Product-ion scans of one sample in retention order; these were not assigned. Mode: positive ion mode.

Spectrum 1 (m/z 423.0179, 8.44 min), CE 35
Minor (<15%) at m/z 230.9971; 249.2961; 317.0457; 327.2034; 331.2766; 361.0256; 362.9393.
Major (>15%) at m/z 404.9506.

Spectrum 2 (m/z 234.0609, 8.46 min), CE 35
Major (>15%) at m/z 114.0355; 138.0961; 162.1049; 164.2027; 188.1403; 205.1958; 206.1552; 215.0512; 216.1635; 217.2288.

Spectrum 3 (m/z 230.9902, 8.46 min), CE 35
Minor (<15%) at m/z 147.1039.
Major (>15%) at m/z 175.1646; 198.8447; 213.1885.

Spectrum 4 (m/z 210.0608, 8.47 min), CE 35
Minor (<15%) at m/z 175.0686.
Major (>15%) at m/z 192.9422.

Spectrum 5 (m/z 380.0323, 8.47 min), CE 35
Major (>15%) at m/z 311.9055.

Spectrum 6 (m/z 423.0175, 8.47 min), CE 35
Minor (<15%) at m/z 230.9344; 306.9377; 317.0044; 325.2122; 354.4075; 361.1102; 386.8766.
Major (>15%) at m/z 404.9280.

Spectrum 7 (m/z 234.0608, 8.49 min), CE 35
Minor (<15%) at m/z 118.9657; 128.1212; 146.1712; 147.0458; 189.9534; 217.1709.
Major (>15%) at m/z 131.1095; 188.1636; 206.2148; 216.1194.

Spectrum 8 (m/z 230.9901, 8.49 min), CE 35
Major (>15%) at m/z 121.1407; 129.1460; 148.1689; 151.0762; 186.9246; 198.9468; 203.1113; 209.1523; 212.2713; 217.2424.

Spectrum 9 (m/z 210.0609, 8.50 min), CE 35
Minor (<15%) at m/z 174.9617.
Major (>15%) at m/z 192.9574.

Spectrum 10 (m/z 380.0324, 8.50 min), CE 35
Major (>15%) at m/z 311.9209.

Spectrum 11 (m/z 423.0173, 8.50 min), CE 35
Minor (<15%) at m/z 230.8612; 295.8322; 301.0667; 316.9231; 327.1121; 362.9507; 377.0536.
Major (>15%) at m/z 360.8889; 405.0602.

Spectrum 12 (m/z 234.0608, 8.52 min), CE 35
Minor (<15%) at m/z 109.0962; 135.1480; 146.0326; 148.1832.
Major (>15%) at m/z 119.1069; 159.1568; 177.0267; 188.0674; 206.0934; 216.2510.

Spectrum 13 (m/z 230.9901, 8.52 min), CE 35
Major (>15%) at m/z 110.8910; 147.0139; 175.1366; 186.8289; 212.0856; 213.0531.

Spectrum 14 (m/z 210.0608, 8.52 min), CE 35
Minor (<15%) at m/z 175.0144.
Major (>15%) at m/z 192.9464.

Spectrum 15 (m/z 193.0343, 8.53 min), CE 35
Minor (<15%) at m/z 132.9914; 147.1169; 161.1954; 163.0377; 165.0264.
Major (>15%) at m/z 174.9937.

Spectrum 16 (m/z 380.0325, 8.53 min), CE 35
Major (>15%) at m/z 311.9293.

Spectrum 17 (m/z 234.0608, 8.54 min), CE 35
Minor (<15%) at m/z 109.1497; 149.1096; 155.0549; 192.1654; 193.2465; 215.1871.
Major (>15%) at m/z 188.1937; 190.1705; 206.0632; 216.1957.

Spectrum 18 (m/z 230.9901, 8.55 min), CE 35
Minor (<15%) at m/z 107.9697; 161.1361; 211.9645.
Major (>15%) at m/z 146.8908; 157.0383; 173.1704; 189.1378; 203.1938; 213.2501.

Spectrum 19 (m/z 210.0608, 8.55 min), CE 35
Minor (<15%) at m/z 175.0087.
Major (>15%) at m/z 192.9569.

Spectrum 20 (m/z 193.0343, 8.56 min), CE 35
Minor (<15%) at m/z 147.0518; 165.1987.
Major (>15%) at m/z 174.9973.

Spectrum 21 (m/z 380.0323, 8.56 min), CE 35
Major (>15%) at m/z 311.9141.

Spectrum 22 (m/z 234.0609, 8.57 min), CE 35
Minor (<15%) at m/z 150.1484.
Major (>15%) at m/z 114.0105; 125.8451; 146.0422; 146.9839; 149.1966; 189.9914; 198.1701; 206.0917; 216.1621.

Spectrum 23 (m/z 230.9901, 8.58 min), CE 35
Major (>15%) at m/z 143.1443; 147.1084; 189.1867; 199.2153; 203.1079; 213.2280.

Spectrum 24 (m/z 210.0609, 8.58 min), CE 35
Minor (<15%) at m/z 175.0362.
Major (>15%) at m/z 192.9455.

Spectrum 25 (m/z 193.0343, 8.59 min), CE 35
Minor (<15%) at m/z 147.1953; 165.1659.
Major (>15%) at m/z 175.0886.

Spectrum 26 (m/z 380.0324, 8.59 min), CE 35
Major (>15%) at m/z 311.9166.

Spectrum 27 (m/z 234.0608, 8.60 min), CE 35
Minor (<15%) at m/z 118.9650; 128.0977; 129.1280; 145.1724; 151.1709; 156.0283; 161.1654.
Major (>15%) at m/z 189.9817; 205.9833; 216.1771.

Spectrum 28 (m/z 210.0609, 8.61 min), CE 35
Minor (<15%) at m/z 175.0233.
Major (>15%) at m/z 192.9638.

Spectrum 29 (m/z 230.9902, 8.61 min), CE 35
Minor (<15%) at m/z 183.0306.
Major (>15%) at m/z 116.0123; 147.9889; 160.9788; 175.2054; 195.1520; 199.1947; 213.0296; 217.0406.

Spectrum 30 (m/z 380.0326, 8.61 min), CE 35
Major (>15%) at m/z 311.9473.

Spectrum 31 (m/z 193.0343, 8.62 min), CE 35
Minor (<15%) at m/z 137.1382; 147.0673; 149.1454; 164.9306.
Major (>15%) at m/z 175.0473.

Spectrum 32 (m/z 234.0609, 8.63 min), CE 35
Minor (<15%) at m/z 119.0449; 159.8175; 180.9559; 205.1594.
Major (>15%) at m/z 178.1925; 188.2078; 190.1119; 193.1391; 206.1242; 216.2701.

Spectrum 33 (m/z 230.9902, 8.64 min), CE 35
Major (>15%) at m/z 131.0463; 133.0993; 139.1801; 141.9937; 147.9659; 175.1424; 185.1116; 186.0100; 187.2426; 213.2594.

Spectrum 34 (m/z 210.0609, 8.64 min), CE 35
Minor (<15%) at m/z 174.9567.
Major (>15%) at m/z 192.9215.

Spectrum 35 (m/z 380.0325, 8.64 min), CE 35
Major (>15%) at m/z 311.9213.

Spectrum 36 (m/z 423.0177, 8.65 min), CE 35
Minor (<15%) at m/z 231.1325; 316.9998; 327.0535; 330.9400; 360.8987; 362.9462.
Major (>15%) at m/z 405.0214.

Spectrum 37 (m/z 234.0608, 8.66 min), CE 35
Minor (<15%) at m/z 97.1345; 162.9511; 180.1432; 192.0689; 215.1183; 217.2291.
Major (>15%) at m/z 188.0939; 190.2331; 206.0864; 216.1536.

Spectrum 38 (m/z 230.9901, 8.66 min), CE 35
Minor (<15%) at m/z 215.0377.
Major (>15%) at m/z 126.8910; 129.1540; 213.0738.

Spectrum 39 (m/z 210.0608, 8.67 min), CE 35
Minor (<15%) at m/z 175.0392.
Major (>15%) at m/z 192.9080.

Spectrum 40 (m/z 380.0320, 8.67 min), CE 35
Major (>15%) at m/z 311.9590.

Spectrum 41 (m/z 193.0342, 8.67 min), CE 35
Minor (<15%) at m/z 146.9660; 149.1638; 175.9950.
Major (>15%) at m/z 174.9438.

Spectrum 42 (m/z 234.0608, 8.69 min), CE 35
Minor (<15%) at m/z 136.1758; 150.0484; 158.8955; 163.1737.
Major (>15%) at m/z 146.0166; 148.0964; 190.1362; 205.9717; 216.2485; 225.1574.

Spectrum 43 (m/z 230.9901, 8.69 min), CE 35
Minor (<15%) at m/z 115.9303.
Major (>15%) at m/z 147.1154; 151.8470; 170.9173; 172.9849; 183.9672; 189.1676; 202.0072; 203.1817; 212.1639.

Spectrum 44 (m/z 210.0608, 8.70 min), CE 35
Minor (<15%) at m/z 174.9953.
Major (>15%) at m/z 192.9078.

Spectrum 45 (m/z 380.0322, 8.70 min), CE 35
Major (>15%) at m/z 311.9690.

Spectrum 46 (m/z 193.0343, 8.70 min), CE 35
Minor (<15%) at m/z 147.0960; 165.0827.
Major (>15%) at m/z 174.9207.

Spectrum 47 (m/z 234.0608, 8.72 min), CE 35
Minor (<15%) at m/z 146.0491; 168.1897; 190.0353; 192.1241; 202.0877.
Major (>15%) at m/z 114.1418; 166.0188; 188.2044; 205.9849; 216.0606.

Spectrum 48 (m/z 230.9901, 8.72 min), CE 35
Minor (<15%) at m/z 145.0402; 173.0714.
Major (>15%) at m/z 143.0625; 147.1694; 185.1078; 187.1894; 213.1977.

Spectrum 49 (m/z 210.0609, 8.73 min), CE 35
Minor (<15%) at m/z 175.0599.
Major (>15%) at m/z 192.9342.

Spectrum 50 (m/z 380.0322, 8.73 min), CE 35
Major (>15%) at m/z 311.9107.

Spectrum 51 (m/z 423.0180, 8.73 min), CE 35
Minor (<15%) at m/z 317.0059; 327.0789; 342.8752; 359.0523; 360.9777.
Major (>15%) at m/z 404.9012.

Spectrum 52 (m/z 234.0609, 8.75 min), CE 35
Minor (<15%) at m/z 107.0907; 193.1355; 197.9994.
Major (>15%) at m/z 138.0647; 188.1181; 189.8272; 206.2097; 215.1881; 216.1579; 217.0286.

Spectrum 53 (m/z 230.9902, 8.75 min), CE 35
Minor (<15%) at m/z 115.1700; 185.3720; 198.7566; 215.2032.
Major (>15%) at m/z 95.3042; 212.1507; 213.0318.

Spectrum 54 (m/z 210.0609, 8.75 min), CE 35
Minor (<15%) at m/z 175.0421.
Major (>15%) at m/z 192.9347.

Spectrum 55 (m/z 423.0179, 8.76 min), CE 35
Minor (<15%) at m/z 314.8766; 319.1197; 331.0320; 361.1336; 386.9652.
Major (>15%) at m/z 404.9690.

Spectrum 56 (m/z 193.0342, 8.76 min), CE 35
Minor (<15%) at m/z 117.1577; 165.0089.
Major (>15%) at m/z 147.0744; 174.9123.

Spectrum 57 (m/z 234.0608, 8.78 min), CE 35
Minor (<15%) at m/z 162.9510; 176.0762; 186.1638; 188.1631; 193.0512; 217.2017.
Major (>15%) at m/z 190.0635; 192.0127; 205.9575; 216.0680.

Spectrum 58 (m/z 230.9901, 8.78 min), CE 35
Minor (<15%) at m/z 147.1829; 186.1302.
Major (>15%) at m/z 173.0625; 175.0799; 198.9012; 212.9720.

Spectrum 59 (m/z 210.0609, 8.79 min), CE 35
Minor (<15%) at m/z 175.0829.
Major (>15%) at m/z 192.8918.

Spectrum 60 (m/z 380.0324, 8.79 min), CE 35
Major (>15%) at m/z 311.8992.

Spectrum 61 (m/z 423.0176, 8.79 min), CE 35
Minor (<15%) at m/z 182.9387; 299.0661; 316.8945; 360.9778; 387.0437; 413.8963.
Major (>15%) at m/z 405.0059.

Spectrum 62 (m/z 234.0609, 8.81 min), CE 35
Major (>15%) at m/z 70.0367; 84.0523; 119.0012; 146.0891; 159.8039; 188.1219; 191.8821; 204.1773; 206.1316; 219.0517.

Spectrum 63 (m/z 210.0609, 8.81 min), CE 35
Minor (<15%) at m/z 175.0889.
Major (>15%) at m/z 192.9015.

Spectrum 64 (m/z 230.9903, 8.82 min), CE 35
Minor (<15%) at m/z 106.1284; 170.1696; 171.1662; 185.2109; 202.9391.
Major (>15%) at m/z 86.0818; 120.9984; 148.1363; 187.1828; 213.1856.

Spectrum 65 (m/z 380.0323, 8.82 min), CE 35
Major (>15%) at m/z 311.9009.

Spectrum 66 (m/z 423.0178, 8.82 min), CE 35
Minor (<15%) at m/z 230.9548; 316.7586; 327.0986; 327.7439; 358.7455; 361.0161; 363.0122; 387.1903.
Major (>15%) at m/z 405.0283.

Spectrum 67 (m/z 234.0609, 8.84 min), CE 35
Minor (<15%) at m/z 144.0921; 166.1530.
Major (>15%) at m/z 97.0549; 148.1103; 149.1896; 172.1048; 188.2051; 201.8814; 206.0015; 216.1820.

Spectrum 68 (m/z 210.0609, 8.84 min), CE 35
Minor (<15%) at m/z 174.9150.
Major (>15%) at m/z 192.9625.

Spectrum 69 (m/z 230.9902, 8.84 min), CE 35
Minor (<15%) at m/z 140.9603; 187.0244.
Major (>15%) at m/z 135.1678; 147.0559; 171.0550; 189.1549; 195.0375; 201.2500; 214.0885.

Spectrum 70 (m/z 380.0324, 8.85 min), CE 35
Major (>15%) at m/z 311.9148.

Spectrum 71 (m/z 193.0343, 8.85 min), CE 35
Minor (<15%) at m/z 146.1494; 147.0343; 151.8828; 165.2052.
Major (>15%) at m/z 174.9994.

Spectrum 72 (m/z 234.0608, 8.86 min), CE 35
Minor (<15%) at m/z 137.0320; 146.0711; 148.0985; 160.0785; 170.9252; 177.1097; 190.1351.
Major (>15%) at m/z 188.1769; 206.0777; 215.8251.

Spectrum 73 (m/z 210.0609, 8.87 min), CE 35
Minor (<15%) at m/z 175.0304.
Major (>15%) at m/z 192.9238.

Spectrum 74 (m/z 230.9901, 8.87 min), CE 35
Minor (<15%) at m/z 141.0965; 185.9812; 216.8831.
Major (>15%) at m/z 135.1207; 147.1417; 187.0304; 199.1902; 203.1476; 213.2235; 216.1978.

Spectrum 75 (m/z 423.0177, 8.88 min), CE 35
Minor (<15%) at m/z 248.9786; 316.9937; 327.0435; 330.6505; 334.9732; 360.8965; 363.0315.
Major (>15%) at m/z 404.9652.

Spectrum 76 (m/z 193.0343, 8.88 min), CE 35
Minor (<15%) at m/z 134.9723; 147.0669; 152.0970; 165.1188.
Major (>15%) at m/z 175.0623.

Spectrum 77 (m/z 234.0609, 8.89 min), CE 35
Minor (<15%) at m/z 116.0958; 126.0776; 146.1674; 159.8756; 169.1185; 180.8806; 205.1750.
Major (>15%) at m/z 188.1897; 206.1942; 215.9753.

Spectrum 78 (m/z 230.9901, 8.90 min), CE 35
Minor (<15%) at m/z 116.0838; 141.9370; 189.0272; 229.1188.
Major (>15%) at m/z 101.9146; 106.9798; 185.0743; 202.9492; 213.0289.

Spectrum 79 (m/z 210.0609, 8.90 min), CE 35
Minor (<15%) at m/z 175.0413.
Major (>15%) at m/z 192.9466.

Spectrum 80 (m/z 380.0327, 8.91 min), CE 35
Major (>15%) at m/z 311.9343.

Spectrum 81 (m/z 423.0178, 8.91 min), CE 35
Minor (<15%) at m/z 231.0448; 326.9451; 335.1741; 343.0488; 358.6884; 360.9736; 363.0103; 387.1110.
Major (>15%) at m/z 404.9894.

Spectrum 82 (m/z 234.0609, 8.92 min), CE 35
Minor (<15%) at m/z 121.9095; 128.1666; 145.0586; 145.9697; 187.8766; 189.0195; 190.0184; 217.1677.
Major (>15%) at m/z 206.1800; 216.1682.

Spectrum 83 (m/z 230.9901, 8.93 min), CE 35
Minor (<15%) at m/z 118.1270.
Major (>15%) at m/z 145.1914; 146.8334; 183.0350; 185.0410; 187.1586; 199.1739; 203.0636; 216.9989.

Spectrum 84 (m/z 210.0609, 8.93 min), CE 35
Minor (<15%) at m/z 174.9533.
Major (>15%) at m/z 192.9559.

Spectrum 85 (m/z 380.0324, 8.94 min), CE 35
Major (>15%) at m/z 311.9256.

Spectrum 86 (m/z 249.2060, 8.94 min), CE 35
Minor (<15%) at m/z 101.0651; 117.1296; 175.0839; 231.1553.
Major (>15%) at m/z 115.1046; 172.9735.

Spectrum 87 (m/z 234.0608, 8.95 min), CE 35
Major (>15%) at m/z 130.1115; 155.9613; 163.2098; 169.0619; 178.2162; 188.1533; 189.0457; 199.1775; 205.8854; 216.1879.

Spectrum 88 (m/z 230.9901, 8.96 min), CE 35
Minor (<15%) at m/z 147.0586; 150.9820; 170.9368; 200.8188; 211.1973.
Major (>15%) at m/z 183.1452; 202.1076; 213.0648.

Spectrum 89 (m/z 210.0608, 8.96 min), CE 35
Minor (<15%) at m/z 175.0652.
Major (>15%) at m/z 192.8986.

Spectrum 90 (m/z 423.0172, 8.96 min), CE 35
Minor (<15%) at m/z 249.1420; 316.9581; 318.9326; 326.9977; 342.9735; 354.4204; 361.0944; 362.9767; 387.0678.
Major (>15%) at m/z 404.9027.

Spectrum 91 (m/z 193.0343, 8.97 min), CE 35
Minor (<15%) at m/z 133.1073; 147.0624; 165.1072.
Major (>15%) at m/z 175.0066.

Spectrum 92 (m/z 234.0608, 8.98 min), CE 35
Minor (<15%) at m/z 135.1478; 156.1746; 166.0537; 174.1244; 217.2128.
Major (>15%) at m/z 146.0500; 190.0335; 192.1607; 206.0913; 216.2599.

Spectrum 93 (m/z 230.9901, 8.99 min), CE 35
Minor (<15%) at m/z 201.9039.
Major (>15%) at m/z 125.1350; 145.0717; 147.0908; 171.0738; 195.0547; 199.1271; 203.0071; 213.1456; 217.2391.

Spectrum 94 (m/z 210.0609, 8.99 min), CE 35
Minor (<15%) at m/z 174.9791.
Major (>15%) at m/z 192.8952.

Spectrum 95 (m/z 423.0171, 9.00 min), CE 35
Minor (<15%) at m/z 231.0672; 298.9732; 316.9572; 327.1221; 354.0371; 354.8846; 361.0045; 363.0923; 387.3230.
Major (>15%) at m/z 404.8951.

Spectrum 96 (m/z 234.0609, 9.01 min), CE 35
Major (>15%) at m/z 114.0523; 116.1556; 188.1829; 189.1077; 190.1090; 192.1534; 204.1960; 205.9482; 215.9927; 216.8703.

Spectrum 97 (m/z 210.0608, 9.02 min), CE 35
Minor (<15%) at m/z 175.0858.
Major (>15%) at m/z 192.8975.

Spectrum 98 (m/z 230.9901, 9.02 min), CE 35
Major (>15%) at m/z 102.0471; 127.1401; 147.1191; 148.0810; 156.0519; 161.0266; 185.1267; 199.0769; 203.1980; 215.1048.

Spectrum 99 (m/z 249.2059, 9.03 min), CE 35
Minor (<15%) at m/z 101.1295; 175.1689; 230.9684.
Major (>15%) at m/z 115.0690; 173.0485.

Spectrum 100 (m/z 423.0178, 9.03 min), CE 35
Minor (<15%) at m/z 175.0639; 231.1533; 249.1471; 299.0112; 316.9577; 360.9198; 387.0522; 394.9706.
Major (>15%) at m/z 327.0982; 404.9048.

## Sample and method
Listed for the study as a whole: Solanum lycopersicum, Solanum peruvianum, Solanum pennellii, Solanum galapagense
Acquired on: LTQ-FT (Thermo Fisher Scientific)
Sample: cultivar: LA1408; organism: Solanum galapagense; tissue: fruit
Dataset: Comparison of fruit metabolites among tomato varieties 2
